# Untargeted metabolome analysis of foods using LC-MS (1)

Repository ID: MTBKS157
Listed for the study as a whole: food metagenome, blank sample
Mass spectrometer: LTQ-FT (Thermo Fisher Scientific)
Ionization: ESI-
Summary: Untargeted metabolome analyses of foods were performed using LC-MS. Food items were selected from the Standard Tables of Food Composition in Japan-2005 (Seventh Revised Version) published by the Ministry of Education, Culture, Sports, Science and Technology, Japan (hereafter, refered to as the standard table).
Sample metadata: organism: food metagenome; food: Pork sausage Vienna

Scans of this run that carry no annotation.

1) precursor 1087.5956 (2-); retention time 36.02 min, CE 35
strong (>30%): 1043.6670 1065.5725
medium (5-30%): 1034.6750 1056.7446
weak (<5%): 836.0271 906.5431 948.6538 970.7493 992.5110 1021.6117 1044.7286 1047.7581 1066.4355

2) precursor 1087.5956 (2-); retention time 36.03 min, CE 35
strong (>30%): 1043.9644 1065.9509 1066.5776
medium (5-30%): 1035.1833 1044.7177 1056.9746 1057.7533
weak (<5%): 907.1588 913.8871 928.3207 950.0620 971.0918 1022.0120 1070.5427

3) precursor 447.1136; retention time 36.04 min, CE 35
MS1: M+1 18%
strong (>30%): 249.1385 267.1227 415.2585 429.2345
medium (5-30%): 230.9596 257.0970 271.1234 385.1288 387.1336 401.0827
weak (<5%): 197.1702 285.1177 301.0700 412.2244

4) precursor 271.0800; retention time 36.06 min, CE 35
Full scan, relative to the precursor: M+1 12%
strong (>30%): 108.9236
weak (<5%): 226.8058

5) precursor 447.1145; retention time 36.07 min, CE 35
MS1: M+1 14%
strong (>30%): 249.0928 257.1542 415.2159 429.1367
medium (5-30%): 197.0671 267.0731 271.1531 387.1482
weak (<5%): 183.0972 231.1425 285.0828 339.1651 400.9971 411.1982

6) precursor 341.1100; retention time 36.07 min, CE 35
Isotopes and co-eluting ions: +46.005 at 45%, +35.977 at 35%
strong (>30%): 143.0003 161.0120 178.9945 295.0648 297.0513 304.8878 323.1776
medium (5-30%): 113.0909 118.8730 128.8972 243.2127 267.0378 295.9951 305.9689

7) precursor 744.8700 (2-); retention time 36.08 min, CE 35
strong (>30%): 714.2378 722.8808 723.5490
medium (5-30%): 258.1538 584.3353 584.9582 615.4661 657.8113 670.6590 726.3766 727.2032 1169.6068 1170.5618 1213.4630

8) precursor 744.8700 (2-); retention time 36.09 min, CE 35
strong (>30%): 584.5550 714.1071 723.1483 724.0638
medium (5-30%): 593.0906 606.5623 615.1762 623.7294 715.1340 736.2122 1169.6514 1170.6868 1213.5054 1214.7141

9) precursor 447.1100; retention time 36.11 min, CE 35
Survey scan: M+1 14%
strong (>30%): 415.2613 429.2347
medium (5-30%): 197.0769 249.1218 257.1369 267.1368 271.1514 385.1744 387.2019 401.3481 428.4553
weak (<5%): 299.0980 403.1289 411.1901

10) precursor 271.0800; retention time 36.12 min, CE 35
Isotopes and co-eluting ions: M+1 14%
strong (>30%): 108.9736
weak (<5%): 151.0194 227.0512 253.2053

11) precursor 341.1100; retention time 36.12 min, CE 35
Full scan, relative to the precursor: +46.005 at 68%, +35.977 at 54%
strong (>30%): 178.9776 297.1676 323.2726
medium (5-30%): 112.9004 160.8940 241.1386 243.0550 256.7791 267.1864 281.9367 283.8961 295.1404 299.1491 305.9662

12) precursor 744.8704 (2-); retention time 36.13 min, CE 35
strong (>30%): 714.0009 723.1597
medium (5-30%): 575.3789 584.3271 606.5024 627.2281 679.5193 726.6219 727.4424 735.7520 1169.8721 1213.5951 1214.6257 1297.6620

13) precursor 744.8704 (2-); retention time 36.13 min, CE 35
strong (>30%): 714.1010 723.1292 727.3775
medium (5-30%): 584.5724 606.4152 615.4847 658.3741 670.5256 679.5807 724.2125 736.2344 1169.6359 1213.6211 1214.6016

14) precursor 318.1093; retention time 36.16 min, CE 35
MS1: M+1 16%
strong (>30%): 300.1705
medium (5-30%): 203.1181
weak (<5%): 282.0825

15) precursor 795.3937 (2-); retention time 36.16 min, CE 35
strong (>30%): 745.1646 764.3801 773.6330
medium (5-30%): 634.6914 714.1580 751.3933 752.0730 765.0582 776.3461 777.2148 777.9111 1226.9570 1271.1244 1314.8370

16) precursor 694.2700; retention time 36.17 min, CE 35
strong (>30%): 548.2817 676.3728
medium (5-30%): 450.2701 648.1487 663.1420 671.2974
weak (<5%): 420.2696 433.2402 518.3188 524.6229 565.9545 658.2929 664.3978 680.0504

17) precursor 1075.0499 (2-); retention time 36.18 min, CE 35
strong (>30%): 952.1829 960.6544 1000.1035 1009.0466 1017.8237 1056.9990 1057.7158
medium (5-30%): 951.5056 962.1774 1000.7047 1048.6450 1049.5092 1189.5194 1927.0475

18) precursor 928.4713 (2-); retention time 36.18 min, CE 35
strong (>30%): 884.2584 906.1841 910.4227
medium (5-30%): 823.1844 838.3171 853.2058 857.9821 860.2795 863.1797 875.1314 876.0147 892.2089 907.0753 911.2816

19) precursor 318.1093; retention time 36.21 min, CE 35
strong (>30%): 300.1628
medium (5-30%): 203.1494

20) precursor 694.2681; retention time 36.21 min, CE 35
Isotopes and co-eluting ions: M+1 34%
strong (>30%): 548.2764 676.3356
medium (5-30%): 420.3210 450.2417
weak (<5%): 390.3185 579.4283 583.8023 604.3898 646.0213 658.3316 663.8348 671.0536 672.3956 684.5693

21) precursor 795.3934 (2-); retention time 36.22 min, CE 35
strong (>30%): 635.1844 742.7918 751.8348 764.6127 773.3456 773.9801
medium (5-30%): 652.4660 656.7119 714.3097 729.9424 744.7289 778.8170 1271.6215 1314.5521

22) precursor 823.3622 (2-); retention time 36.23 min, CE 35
strong (>30%): 684.3437 684.9588 693.9645 799.5394 805.0799 806.1457 814.5157
medium (5-30%): 628.9380 693.3591 748.6680 765.1756 792.3697 919.5718 999.4464

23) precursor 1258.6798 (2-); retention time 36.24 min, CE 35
strong (>30%): 1025.2170 1205.9152 1227.6090 1228.2240 1236.9155
medium (5-30%): 1003.0254 1003.6725 1016.3872 1047.3990 1215.2920 1219.0972 1240.8392
weak (<5%): 1025.8536 1207.1125

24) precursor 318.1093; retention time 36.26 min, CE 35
strong (>30%): 300.1029
medium (5-30%): 203.1371

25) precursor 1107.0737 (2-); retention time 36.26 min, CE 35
strong (>30%): 1092.3533
medium (5-30%): 952.7197 1075.7887 1076.8722 1083.4766 1093.1893
weak (<5%): 1053.7761 1068.0614 1077.7747 1084.5620 1721.0022

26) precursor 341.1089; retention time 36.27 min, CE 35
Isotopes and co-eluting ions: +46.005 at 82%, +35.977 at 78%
strong (>30%): 178.9810
medium (5-30%): 100.9497 112.9067 118.9477 125.0591 130.9075 142.9607 160.9842 295.0654 296.2049 323.0761
weak (<5%): 251.1467 297.1788 327.0545

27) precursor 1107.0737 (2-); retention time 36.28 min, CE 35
strong (>30%): 1092.1307
medium (5-30%): 1068.0968 1075.7986 1077.2290 1083.2506 1084.4999
weak (<5%): 952.5193 1039.6046 1053.4329 1062.6874 1088.3580

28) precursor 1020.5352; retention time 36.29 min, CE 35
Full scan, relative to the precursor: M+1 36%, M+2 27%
strong (>30%): 958.3601 976.5243 1002.6267
medium (5-30%): 508.7617 663.3441 707.4148 984.5010 989.6997 998.0613 1005.8760
weak (<5%): 743.4805 974.5745 977.1895 999.4386

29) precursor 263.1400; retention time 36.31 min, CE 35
strong (>30%): 115.0750 146.9900 164.0788 219.1957
medium (5-30%): 217.0076 245.2229
weak (<5%): 103.0076 203.0101 235.0785 248.0316

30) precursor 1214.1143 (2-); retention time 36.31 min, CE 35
strong (>30%): 1158.5496 1159.5348 1183.0742 1189.5869 1195.9735 1196.6465 1233.5415 1980.0839
medium (5-30%): 731.5204 991.8325 1187.5785 1190.3899 1192.3291 1234.6208

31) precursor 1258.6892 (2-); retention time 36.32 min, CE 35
strong (>30%): 1227.8318 1236.8401
medium (5-30%): 1003.6777 1025.0989 1025.7146 1047.3037 1205.8462 1218.6748 1240.9851
weak (<5%): 1168.5938 1186.5745 1214.7612 1228.8088 1973.2618

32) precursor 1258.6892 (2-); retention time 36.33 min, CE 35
strong (>30%): 1205.6327 1227.6814 1236.6813
medium (5-30%): 1003.0505 1025.0590 1215.0271 1218.9966 1223.0172 1234.3108 1240.6826
weak (<5%): 934.7656 943.8271 1196.5623 1889.5182

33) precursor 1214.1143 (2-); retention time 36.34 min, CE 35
strong (>30%): 1158.6101 1159.6909 1189.7797 1191.9093 1195.4766 1196.1125 1233.5803 1981.8519
medium (5-30%): 1000.5996 1174.0151 1183.4651 1187.0367 1268.4291 1873.6305

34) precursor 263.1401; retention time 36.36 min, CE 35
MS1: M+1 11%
strong (>30%): 114.9228 146.9451 164.0902 219.1357
medium (5-30%): 244.8990
weak (<5%): 103.1046 216.9370 248.2219

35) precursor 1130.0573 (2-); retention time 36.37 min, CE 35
strong (>30%): 1111.7760
medium (5-30%): 987.8608 1102.7157
weak (<5%): 948.3079 983.0720 996.9885 998.5531 1090.9601 1093.4250 1094.1500 1098.7053 1103.6079 1112.6716 1115.3496

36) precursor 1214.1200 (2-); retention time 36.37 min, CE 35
strong (>30%): 1158.5933 1189.5796 1196.2875 1233.5608
medium (5-30%): 1084.9648 1159.5255 1160.2211 1174.0167 1183.3794 1190.7002 1192.2556 1234.4463 1251.6201 1268.6737

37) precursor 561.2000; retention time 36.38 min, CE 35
strong (>30%): 446.9344 463.2528 465.2784 471.2138 507.9401 517.3867 543.0760
medium (5-30%): 277.2050 417.3381 431.3738 449.2087 457.2529 473.2083 542.2508

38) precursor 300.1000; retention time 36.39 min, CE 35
strong (>30%): 283.1444
medium (5-30%): 130.0835 186.1393 212.0821 238.1385 256.1908
weak (<5%): 112.8792

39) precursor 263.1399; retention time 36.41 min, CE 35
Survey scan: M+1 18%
strong (>30%): 115.0323 147.0171 164.0766 219.1634
medium (5-30%): 103.0583 245.0272
weak (<5%): 173.0304 216.9973

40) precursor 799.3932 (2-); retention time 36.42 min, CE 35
strong (>30%): 685.0811 693.7122 768.5078 777.8060 781.3895
medium (5-30%): 645.1733 669.5413 711.2731 733.3454 742.4736 755.6340 763.2198 764.4709 769.1118

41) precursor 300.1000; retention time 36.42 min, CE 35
strong (>30%): 283.1581
medium (5-30%): 112.9402 130.0290 221.1258 238.2444 256.1216
weak (<5%): 126.9146 146.1306 169.0693 185.9454 212.1354

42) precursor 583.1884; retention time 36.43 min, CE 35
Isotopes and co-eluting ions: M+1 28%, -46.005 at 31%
strong (>30%): 493.3363 537.1016 565.5054 574.5854
medium (5-30%): 255.2877 354.8135 468.5028 495.3558 540.6179 547.4497 552.3031 564.8531 568.4738 573.9833

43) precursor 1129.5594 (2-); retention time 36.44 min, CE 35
strong (>30%): 1111.7753
medium (5-30%): 979.3064 1005.9546 1079.6320 1093.4819 1102.5768 1103.1860 1112.5096
weak (<5%): 967.8130 1063.0354 1099.4115 1105.8901 1107.1797 1867.4847

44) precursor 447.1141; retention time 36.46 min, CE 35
strong (>30%): 249.0986 257.1442 415.2971 429.2206
medium (5-30%): 183.0428 197.0269 267.1430 387.1761 401.1398 403.2294 411.0579 412.2170
weak (<5%): 384.9758 416.4019

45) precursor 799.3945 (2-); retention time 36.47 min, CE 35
strong (>30%): 671.6465 777.8721 781.3653 782.1454
medium (5-30%): 662.6733 684.6913 693.5748 710.9529 720.1572 726.1877 764.3631 768.4110 772.9135 773.7120

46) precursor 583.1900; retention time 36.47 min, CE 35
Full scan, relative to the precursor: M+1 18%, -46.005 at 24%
strong (>30%): 280.9003 382.6757 499.2939 536.8329 553.0408 564.4573 565.3630 573.7822
medium (5-30%): 451.3976 463.2311 470.4135 493.3091 496.5551 547.4800

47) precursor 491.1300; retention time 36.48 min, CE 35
strong (>30%): 301.2090 329.1397 455.1736 473.2408
medium (5-30%): 175.0158 221.1508 318.1253 387.1131 411.3652 429.2513 431.0937 445.0730 447.0128 474.2990

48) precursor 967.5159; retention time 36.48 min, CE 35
strong (>30%): 923.6756 949.4221
medium (5-30%): 818.4432 862.7161 905.6037 923.0391 937.6108
weak (<5%): 429.4081 488.3351 739.4573 837.1556 893.4810 931.6144 944.9824

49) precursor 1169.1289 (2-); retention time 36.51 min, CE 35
strong (>30%): 1125.4343 1147.3818
medium (5-30%): 1138.6775
weak (<5%): 914.7572 970.6306 993.3068 1103.6461 1116.7694 1137.9150 1150.9629

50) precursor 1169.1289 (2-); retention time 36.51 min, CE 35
strong (>30%): 1125.0841 1147.1493
medium (5-30%): 937.3999 992.8645 1096.4879 1102.9249 1124.4595 1138.2222 1144.3632 1150.4795
weak (<5%): 794.2512 970.4034 1116.2936 1137.1738

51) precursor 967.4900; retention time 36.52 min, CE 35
strong (>30%): 923.6292
medium (5-30%): 862.6287 905.5932 949.2173
weak (<5%): 454.1123 739.4053 774.7734 818.4373 877.1247 893.6663 919.5374 922.6021 937.4091 949.9073

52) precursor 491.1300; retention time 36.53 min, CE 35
strong (>30%): 473.1499
medium (5-30%): 221.1493 301.1830 318.2267 329.1665 367.1380 387.2751 391.0293 403.1066 429.0490 446.9549 454.1645 455.2526 474.3488

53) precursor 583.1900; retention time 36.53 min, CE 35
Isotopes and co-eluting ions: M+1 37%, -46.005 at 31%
strong (>30%): 467.4727 493.8741 509.9009 537.3857 547.2650 553.4551 565.2584
medium (5-30%): 240.0230 306.0733 319.2643 394.0978 519.8791 562.1945 564.5607

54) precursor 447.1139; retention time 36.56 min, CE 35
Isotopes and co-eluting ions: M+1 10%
strong (>30%): 249.1352 257.1174 415.1461 429.1105
medium (5-30%): 197.1011 267.1126 271.1517 387.1950 411.2924 416.2887
weak (<5%): 284.9931 385.4009 401.3025 403.0742

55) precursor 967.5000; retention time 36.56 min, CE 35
strong (>30%): 923.5754
medium (5-30%): 656.2908 862.1318 893.5667 905.3381 948.9617 949.6880
weak (<5%): 608.3809 818.3897 880.4176 921.2122 925.8779 931.4391 937.9079

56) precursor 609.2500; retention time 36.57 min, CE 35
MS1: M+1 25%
strong (>30%): 579.2823 591.3261
medium (5-30%): 463.3195 489.2663 549.3497 561.4036 566.7173 592.2833
weak (<5%): 362.4299 416.3008 480.4185 519.1865 562.5495 590.3908

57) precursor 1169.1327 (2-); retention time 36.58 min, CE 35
strong (>30%): 1125.5916 1147.3970
medium (5-30%): 1116.1787 1124.9180 1897.8048
weak (<5%): 913.8552 1015.1421 1150.2036

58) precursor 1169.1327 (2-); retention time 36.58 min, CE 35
strong (>30%): 1125.6442 1147.5259
medium (5-30%): 993.5250 1126.4365 1138.4031 1139.1964 1148.3158
weak (<5%): 907.8423 940.7745 971.1576 1061.1987 1151.5393 1154.1263

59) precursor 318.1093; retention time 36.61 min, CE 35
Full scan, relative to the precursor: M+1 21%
strong (>30%): 300.2077
medium (5-30%): 203.1122

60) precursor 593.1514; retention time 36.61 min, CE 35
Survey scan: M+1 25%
strong (>30%): 353.2077 473.2252
medium (5-30%): 383.2128 474.1399 485.1556 503.2452 575.2458
weak (<5%): 413.1778 455.3222 504.3419 515.2820 556.9371
